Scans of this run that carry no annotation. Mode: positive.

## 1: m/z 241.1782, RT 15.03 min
"ProductMz","relative abundance"
"81.032","100"
"82.039","8"
"110.070","19"
"139.076","4"
"153.089","13"
"241.175","3"

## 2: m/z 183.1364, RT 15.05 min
"ProductMz","relative abundance"
"57.070","100"
"108.959","66"
"122.857","28"
"138.934","63"
"139.111","85"
"147.112","51"
"183.136","61"

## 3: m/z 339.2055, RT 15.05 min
"ProductMz","relative abundance"
"69.068","7"
"71.084","11"
"105.070","6"
"111.082","8"
"131.020","100"
"132.018","7"
"135.116","4"
"137.129","4"
"171.116","5"
"209.079","4"
"227.111","6"
"235.171","5"
"277.169","6"
"293.182","5"
"306.998","3"
"321.239","7"
"322.314","3"
"339.207","9"

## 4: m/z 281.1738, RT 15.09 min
"ProductMz","relative abundance"
"73.048","19"
"82.942","32"
"95.082","100"
"97.016","37"
"109.062","10"
"135.114","24"
"147.079","25"
"161.095","44"
"172.970","18"
"223.095","44"
"225.099","28"
"249.149","12"
"262.854","17"
"263.152","31"
"263.203","73"
"263.248","25"
"281.170","30"

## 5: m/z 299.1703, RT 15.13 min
"ProductMz","relative abundance"
"57.071","10"
"92.046","6"
"183.092","99"
"210.076","6"
"211.087","100"
"211.146","5"
"228.089","4"
"253.135","30"
"281.241","5"

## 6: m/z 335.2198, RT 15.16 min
"ProductMz","relative abundance"
"80.949","1"
"163.131","2"
"229.214","1"
"230.957","1"
"271.095","2"
"302.992","2"
"303.065","2"
"303.092","2"
"303.850","1"
"317.132","1"
"317.165","1"
"317.208","2"
"319.134","1"
"319.203","7"
"319.706","2"
"320.209","2"
"328.201","5"
"335.220","100"

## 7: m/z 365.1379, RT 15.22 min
"ProductMz","relative abundance"
"151.098","4"
"206.093","1"
"332.957","1"
"333.192","3"
"363.149","1"
"365.137","100"

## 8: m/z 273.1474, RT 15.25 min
"ProductMz","relative abundance"
"74.094","20"
"135.114","35"
"165.888","28"
"170.927","50"
"185.063","51"
"191.001","82"
"195.142","26"
"207.990","24"
"210.055","63"
"227.055","15"
"227.095","35"
"232.936","100"
"232.978","8"
"253.944","15"

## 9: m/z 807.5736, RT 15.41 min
"ProductMz","relative abundance"
"72.082","4"
"74.062","6"
"86.096","7"
"87.101","5"
"125.004","5"
"165.094","3"
"184.074","100"
"185.077","20"
"185.165","5"
"570.674","5"
"753.861","3"
"803.398","4"
"807.573","15"

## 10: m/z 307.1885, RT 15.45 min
"ProductMz","relative abundance"
"67.053","13"
"84.962","13"
"85.102","12"
"88.978","6"
"90.974","7"
"133.067","5"
"149.130","6"
"160.994","10"
"201.117","6"
"205.018","7"
"206.190","5"
"207.194","7"
"211.100","17"
"251.016","10"
"252.893","16"
"259.027","14"
"275.169","7"
"307.190","100"

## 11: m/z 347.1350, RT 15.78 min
"ProductMz","relative abundance"
"57.068","6"
"68.983","5"
"105.033","5"
"129.022","3"
"133.085","5"
"143.054","6"
"174.003","3"
"216.998","100"
"235.009","26"
"291.072","18"
"315.127","3"

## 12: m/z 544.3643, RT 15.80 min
"ProductMz","relative abundance"
"266.211","13"
"301.141","80"
"544.361","100"

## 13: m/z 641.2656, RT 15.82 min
"ProductMz","relative abundance"
"146.096","4"
"191.183","4"
"261.043","22"
"297.188","3"
"301.137","11"
"363.112","100"
"363.209","4"
"363.247","4"
"381.122","4"
"397.424","3"
"559.996","5"
"563.383","3"
"607.286","3"

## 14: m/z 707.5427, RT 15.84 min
"ProductMz","relative abundance"
"124.999","4"
"184.074","100"
"185.077","14"
"707.544","13"

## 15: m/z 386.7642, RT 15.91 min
"ProductMz","relative abundance"
"85.065","3"
"295.191","7"
"304.093","1"
"309.237","2"
"339.981","1"
"341.249","1"
"354.162","1"
"355.167","1"
"355.197","1"
"370.276","1"
"371.260","2"
"373.686","3"
"386.764","100"

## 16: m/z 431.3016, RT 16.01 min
"ProductMz","relative abundance"
"327.199","2"
"362.686","4"
"367.179","6"
"367.310","1"
"399.088","4"
"399.131","4"
"399.203","18"
"399.327","2"
"400.207","1"
"413.263","3"
"413.391","1"
"414.410","1"
"414.776","2"
"415.032","1"
"415.223","1"
"415.669","1"
"415.763","1"
"431.301","100"

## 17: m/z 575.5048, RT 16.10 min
"ProductMz","relative abundance"
"95.087","3"
"103.073","1"
"149.024","2"
"235.966","1"
"297.086","1"
"486.193","1"
"540.453","2"
"543.025","3"
"544.240","1"
"552.817","1"
"553.223","4"
"559.182","2"
"567.054","2"
"573.967","1"
"575.506","100"

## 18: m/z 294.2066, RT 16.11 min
"ProductMz","relative abundance"
"57.068","24"
"112.036","100"
"112.060","6"
"161.059","24"
"161.941","24"
"188.906","3"
"188.969","11"
"208.171","18"
"213.919","11"
"223.167","13"
"228.893","11"
"276.249","15"
"294.210","88"

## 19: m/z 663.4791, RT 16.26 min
"ProductMz","relative abundance"
"57.069","4"
"100.119","4"
"207.063","2"
"234.981","4"
"239.082","3"
"282.107","2"
"295.192","2"
"313.274","4"
"439.406","2"
"495.265","12"
"496.272","2"
"497.384","13"
"551.329","42"
"552.330","3"
"552.351","2"
"607.394","30"
"608.392","2"
"663.481","100"

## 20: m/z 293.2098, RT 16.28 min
"ProductMz","relative abundance"
"84.969","4"
"111.002","21"
"111.051","1"
"121.067","14"
"149.025","20"
"149.059","9"
"184.179","39"
"191.015","2"
"199.140","20"
"199.896","13"
"205.162","13"
"215.892","16"
"275.055","17"
"275.268","16"
"293.210","100"

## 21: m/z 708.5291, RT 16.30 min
"ProductMz","relative abundance"
"184.075","100"
"185.077","20"
"186.078","12"
"495.275","4"
"551.324","3"
"607.392","13"
"663.454","11"
"664.380","3"

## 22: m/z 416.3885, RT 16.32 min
"ProductMz","relative abundance"
"61.055","5"
"86.095","4"
"109.104","3"
"115.057","4"
"119.054","4"
"133.068","7"
"146.061","6"
"295.191","3"
"297.280","100"
"360.331","4"
"384.369","20"
"398.390","4"
"416.383","29"

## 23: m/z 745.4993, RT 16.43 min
"ProductMz","relative abundance"
"81.071","3"
"83.061","4"
"133.082","4"
"184.073","76"
"185.075","7"
"195.003","100"
"228.094","4"
"451.267","5"
"478.328","10"
"479.331","10"
"551.504","6"
"573.479","12"
"604.536","4"
"685.425","3"
"734.566","3"
"745.502","18"

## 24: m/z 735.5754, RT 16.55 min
"ProductMz","relative abundance"
"184.074","100"
"185.078","12"
"735.574","10"

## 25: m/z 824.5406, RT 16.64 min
"ProductMz","relative abundance"
"57.070","5"
"86.098","7"
"117.092","5"
"146.982","13"
"184.075","15"
"224.148","6"
"275.168","3"
"571.461","4"
"573.485","16"
"646.480","3"
"697.479","30"
"756.550","100"
"757.552","5"
"757.977","4"
"780.546","4"

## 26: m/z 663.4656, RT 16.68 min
"ProductMz","relative abundance"
"59.049","4"
"127.110","5"
"133.083","3"
"161.113","4"
"185.074","8"
"233.030","5"
"383.137","3"
"411.311","3"
"439.202","19"
"450.890","6"
"478.327","3"
"495.266","56"
"496.268","8"
"497.385","7"
"519.367","5"
"551.329","100"
"552.337","6"
"607.391","62"

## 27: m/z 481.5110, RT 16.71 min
"ProductMz","relative abundance"
"241.089","2"
"281.040","2"
"341.308","2"
"423.993","1"
"437.371","1"
"448.870","1"
"481.511","100"

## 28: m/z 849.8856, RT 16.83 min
"ProductMz","relative abundance"
"86.098","7"
"146.983","5"
"175.101","4"
"186.218","7"
"214.257","4"
"275.971","4"
"371.097","5"
"397.415","56"
"425.447","100"
"426.454","6"
"453.478","44"
"478.333","4"
"598.492","5"
"678.911","4"
"722.478","5"
"723.497","11"
"781.555","20"
"782.568","24"

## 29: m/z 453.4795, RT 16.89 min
"ProductMz","relative abundance"
"57.071","2"
"186.222","11"
"214.252","2"
"242.286","13"
"453.480","100"

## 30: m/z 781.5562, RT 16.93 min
"ProductMz","relative abundance"
"99.069","1"
"184.075","2"
"301.131","1"
"481.287","2"
"722.488","1"
"728.528","1"
"754.539","1"
"756.554","1"
"775.098","3"
"777.383","1"
"778.184","1"
"781.558","100"

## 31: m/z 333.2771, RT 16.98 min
"ProductMz","relative abundance"
"99.114","2"
"122.058","2"
"128.939","1"
"150.022","2"
"265.210","2"
"270.254","1"
"286.961","2"
"301.043","2"
"301.183","2"
"303.040","1"
"333.278","100"

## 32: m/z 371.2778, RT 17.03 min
"ProductMz","relative abundance"
"73.046","4"
"182.102","1"
"253.193","1"
"279.215","2"
"293.182","1"
"303.215","1"
"320.918","2"
"335.295","1"
"339.218","2"
"339.258","2"
"339.347","1"
"339.956","2"
"352.928","2"
"353.301","3"
"355.068","3"
"355.278","1"
"371.277","100"

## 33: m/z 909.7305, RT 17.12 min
"ProductMz","relative abundance"
"425.450","12"
"426.271","1"
"465.288","1"
"485.288","3"
"719.584","1"
"875.468","2"
"878.976","5"
"909.729","100"

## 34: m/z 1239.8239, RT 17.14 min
"ProductMz","relative abundance"
"754.541","7"
"755.540","14"
"756.468","1"
"756.547","4"
"758.828","1"
"805.022","1"
"997.171","1"
"997.215","1"
"998.194","1"
"1222.774","1"
"1239.822","100"

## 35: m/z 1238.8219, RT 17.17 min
"ProductMz","relative abundance"
"315.778","1"
"752.668","1"
"754.538","20"
"754.767","1"
"754.836","3"
"758.554","1"
"796.114","1"
"1229.783","1"
"1234.504","1"
"1234.565","1"
"1236.409","3"
"1238.819","100"

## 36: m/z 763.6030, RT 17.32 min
"ProductMz","relative abundance"
"87.103","3"
"125.000","3"
"146.984","7"
"184.074","100"
"185.075","16"
"423.432","3"
"478.338","4"
"507.283","3"
"623.506","5"
"763.601","14"

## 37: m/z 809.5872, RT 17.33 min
"ProductMz","relative abundance"
"86.096","2"
"146.982","2"
"184.073","1"
"317.305","1"
"385.345","2"
"469.331","3"
"469.722","1"
"634.891","1"
"787.870","1"
"809.589","100"

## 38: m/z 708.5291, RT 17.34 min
"ProductMz","relative abundance"
"60.080","8"
"71.087","4"
"108.084","6"
"124.999","8"
"184.074","100"
"185.078","43"
"186.080","19"
"249.108","3"
"440.883","3"
"478.334","5"
"479.330","3"
"495.263","4"
"551.328","8"
"551.368","6"
"607.391","19"
"608.394","3"
"663.454","18"

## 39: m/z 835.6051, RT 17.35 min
"ProductMz","relative abundance"
"184.074","100"
"185.075","25"
"575.504","3"
"835.600","16"

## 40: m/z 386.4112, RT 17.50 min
"ProductMz","relative abundance"
"83.087","4"
"86.098","5"
"130.160","10"
"163.016","3"
"186.223","7"
"293.180","13"
"294.183","4"
"295.193","33"
"296.195","4"
"341.355","100"

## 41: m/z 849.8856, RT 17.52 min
"ProductMz","relative abundance"
"108.088","8"
"130.159","6"
"266.173","6"
"281.052","3"
"341.020","4"
"341.353","99"
"342.353","11"
"355.070","6"
"414.400","7"
"476.275","3"
"509.540","100"
"510.551","7"
"576.278","6"
"723.500","4"
"763.042","5"
"781.556","5"
"782.564","15"

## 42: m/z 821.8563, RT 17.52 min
"ProductMz","relative abundance"
"71.086","5"
"86.098","6"
"109.099","4"
"111.113","4"
"133.088","7"
"146.980","9"
"177.117","3"
"184.075","11"
"186.219","4"
"214.253","7"
"341.354","100"
"342.354","15"
"363.333","4"
"481.284","16"
"481.510","92"
"482.505","5"
"695.452","6"
"754.536","25"

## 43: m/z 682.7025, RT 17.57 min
"ProductMz","relative abundance"
"288.918","7"
"341.356","21"
"341.788","1"
"342.359","16"
"363.331","3"
"682.705","100"

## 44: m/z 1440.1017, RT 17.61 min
"ProductMz","relative abundance"
"86.097","7"
"104.106","4"
"146.977","3"
"184.074","90"
"185.079","7"
"199.086","3"
"608.036","7"
"706.541","54"
"707.548","7"
"708.546","3"
"720.549","5"
"728.514","3"
"733.552","3"
"734.567","39"
"735.567","3"
"748.584","7"
"757.546","3"
"1440.100","100"

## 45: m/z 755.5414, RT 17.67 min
"ProductMz","relative abundance"
"161.114","1"
"339.290","2"
"755.542","100"

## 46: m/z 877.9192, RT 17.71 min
"ProductMz","relative abundance"
"397.418","16"
"419.396","1"
"481.285","1"
"481.368","1"
"481.512","4"
"504.030","1"
"657.123","2"
"778.379","1"
"827.950","1"
"861.562","1"
"875.058","1"
"877.916","100"

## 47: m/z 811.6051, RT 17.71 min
"ProductMz","relative abundance"
"86.096","4"
"184.074","100"
"185.078","12"
"811.602","12"

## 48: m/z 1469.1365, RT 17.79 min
"ProductMz","relative abundance"
"71.072","5"
"86.097","4"
"104.106","5"
"184.073","90"
"185.076","8"
"732.559","3"
"734.571","40"
"735.577","35"
"736.568","3"
"748.577","3"
"749.588","4"
"1469.136","100"

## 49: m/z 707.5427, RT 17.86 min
"ProductMz","relative abundance"
"86.098","7"
"184.074","100"
"185.077","11"
"332.288","3"
"397.418","3"
"707.538","12"

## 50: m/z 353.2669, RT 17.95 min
"ProductMz","relative abundance"
"81.068","100"
"81.997","39"
"84.959","24"
"113.092","39"
"168.049","69"
"179.030","16"
"188.913","26"
"198.965","54"
"244.900","57"
"247.097","17"
"268.894","39"
"282.870","75"
"289.141","45"
"307.253","19"
"321.212","100"
"322.222","100"
"336.294","15"
"353.271","35"

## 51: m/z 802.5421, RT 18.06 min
"ProductMz","relative abundance"
"70.064","10"
"105.111","10"
"106.983","8"
"157.099","9"
"252.050","21"
"297.173","9"
"367.196","7"
"419.258","8"
"478.329","100"
"504.339","7"
"546.298","12"
"619.466","15"
"656.363","8"
"727.665","8"
"756.540","15"
"769.337","8"
"790.984","9"
"802.542","50"

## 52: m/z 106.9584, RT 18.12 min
"ProductMz","relative abundance"
"59.007","20"
"60.985","9"
"63.004","5"
"68.981","6"
"74.931","100"
"75.002","38"
"77.019","16"
"77.039","4"
"84.962","4"
"89.019","5"
"91.057","5"

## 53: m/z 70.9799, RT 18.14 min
"ProductMz","relative abundance"
"56.965","3"
"68.963","4"
"70.980","100"

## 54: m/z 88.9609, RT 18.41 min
"ProductMz","relative abundance"
"59.005","14"
"60.951","5"
"60.986","19"
"72.936","25"
"75.002","23"
"84.959","11"
"86.954","100"

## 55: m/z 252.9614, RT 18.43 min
"ProductMz","relative abundance"
"55.935","28"
"58.065","48"
"72.985","37"
"84.961","82"
"136.065","26"
"162.938","34"
"164.943","25"
"172.909","50"
"174.956","100"
"188.908","26"
"188.943","80"
"190.941","71"
"206.980","59"
"216.936","73"
"220.967","45"
"227.937","36"
"234.911","39"
"234.948","72"

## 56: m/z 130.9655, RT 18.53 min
"ProductMz","relative abundance"
"70.979","3"
"84.960","100"
"86.955","4"
"86.971","8"
"98.955","6"
"114.968","5"
"130.966","40"

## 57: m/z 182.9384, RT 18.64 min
"ProductMz","relative abundance"
"84.956","20"
"103.014","24"
"133.023","19"
"136.932","100"
"136.975","13"
"144.942","17"
"150.946","39"
"150.961","45"
"150.990","50"
"151.047","19"
"153.904","21"
"154.932","16"
"154.998","23"
"155.010","14"
"165.009","12"
"166.959","18"
"167.974","17"
"182.936","65"

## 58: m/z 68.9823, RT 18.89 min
"ProductMz","relative abundance"
"59.469","100"
"59.498","4"

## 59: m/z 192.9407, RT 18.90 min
"ProductMz","relative abundance"
"55.934","8"
"56.966","6"
"58.959","6"
"68.975","8"
"71.063","7"
"84.960","100"
"88.981","6"
"100.933","11"
"116.977","10"
"116.993","7"
"128.964","20"
"131.008","15"
"156.971","6"
"160.986","8"
"168.925","10"
"172.933","6"
"174.977","18"
"187.953","10"

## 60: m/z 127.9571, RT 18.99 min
"ProductMz","relative abundance"
"51.940","15"
"58.961","47"
"70.982","10"
"71.926","42"
"95.005","42"
"97.985","80"
"98.022","3"
"99.934","20"
"100.933","100"
"109.024","8"
"118.923","14"
"127.955","83"

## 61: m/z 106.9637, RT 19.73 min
"ProductMz","relative abundance"
"59.008","29"
"60.986","21"
"70.979","29"
"74.931","20"
"75.002","65"
"77.019","9"
"78.984","7"
"84.961","3"
"88.906","3"
"88.954","100"
"88.989","4"
"89.018","30"
"97.958","6"

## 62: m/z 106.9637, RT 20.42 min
"ProductMz","relative abundance"
"59.007","69"
"59.030","8"
"60.984","4"
"70.982","8"
"74.931","15"
"75.003","100"
"77.018","13"
"78.984","9"
"88.954","47"
"88.979","6"
"89.018","47"
"97.960","17"

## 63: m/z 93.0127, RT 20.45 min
"ProductMz","relative abundance"
"60.951","5"
"63.004","5"
"74.930","3"
"75.001","28"
"90.997","7"
"93.012","100"

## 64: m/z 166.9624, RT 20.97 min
"ProductMz","relative abundance"
"84.961","98"
"88.952","35"
"93.014","29"
"102.946","54"
"102.966","29"
"102.996","35"
"104.968","63"
"104.994","23"
"106.973","14"
"118.977","27"
"120.953","100"
"122.967","10"
"125.910","9"
"130.933","30"
"134.944","38"
"136.985","34"
"138.963","29"
"148.957","76"

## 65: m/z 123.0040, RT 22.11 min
"ProductMz","relative abundance"
"62.981","7"
"64.069","1"
"86.954","3"
"90.901","6"
"95.008","28"
"105.003","3"
"106.942","9"
"117.946","13"
"123.004","100"

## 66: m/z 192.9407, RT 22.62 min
"ProductMz","relative abundance"
"84.960","9"
"84.982","1"
"118.942","4"
"146.936","15"
"146.975","8"
"146.998","6"
"147.031","4"
"160.990","3"
"174.942","1"
"174.971","8"
"174.996","21"
"175.048","1"
"192.941","100"

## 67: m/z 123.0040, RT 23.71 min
"ProductMz","relative abundance"
"84.960","12"
"86.962","3"
"86.992","5"
"90.979","22"
"95.010","68"
"104.960","19"
"105.005","3"
"123.005","100"

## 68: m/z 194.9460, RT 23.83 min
"ProductMz","relative abundance"
"58.063","4"
"84.961","100"
"86.966","12"
"120.956","9"
"122.968","8"
"130.962","4"
"132.973","6"
"135.043","19"
"135.909","8"
"150.964","11"
"153.892","6"
"158.958","3"
"158.997","5"
"166.911","6"
"166.955","3"
"176.903","7"

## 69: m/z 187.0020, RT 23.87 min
"ProductMz","relative abundance"
"99.080","9"
"124.988","20"
"136.931","25"
"138.981","28"
"139.163","6"
"154.970","4"
"155.001","43"
"155.039","7"
"158.924","16"
"161.939","12"
"168.956","100"
"168.991","69"
"187.003","73"

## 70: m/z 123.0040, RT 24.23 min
"ProductMz","relative abundance"
"76.996","16"
"86.954","1"
"86.994","12"
"90.981","5"
"92.992","2"
"94.957","1"
"95.008","23"
"104.965","1"
"104.995","5"
"106.989","6"
"123.004","100"

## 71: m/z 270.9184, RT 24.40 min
"ProductMz","relative abundance"
"174.984","3"
"204.910","17"
"204.949","1"
"207.026","11"
"252.870","4"
"252.915","15"
"252.952","9"
"259.232","3"
"270.919","100"

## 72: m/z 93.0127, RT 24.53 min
"ProductMz","relative abundance"
"60.965","5"
"60.988","4"
"61.003","1"
"62.990","2"
"75.003","13"
"75.084","1"
"83.938","2"
"93.013","100"

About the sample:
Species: Mus musculus
Mass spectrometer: 6545 Q-TOF LC/MS
Extract: chloroform-methanol-water (1:3:1)
Treatment: ARDS, sham treatment
Material: bronchoalveolar lavage fluid
Latitude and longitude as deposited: 40.00 N, 83.02 W
Health: ARDS
Study: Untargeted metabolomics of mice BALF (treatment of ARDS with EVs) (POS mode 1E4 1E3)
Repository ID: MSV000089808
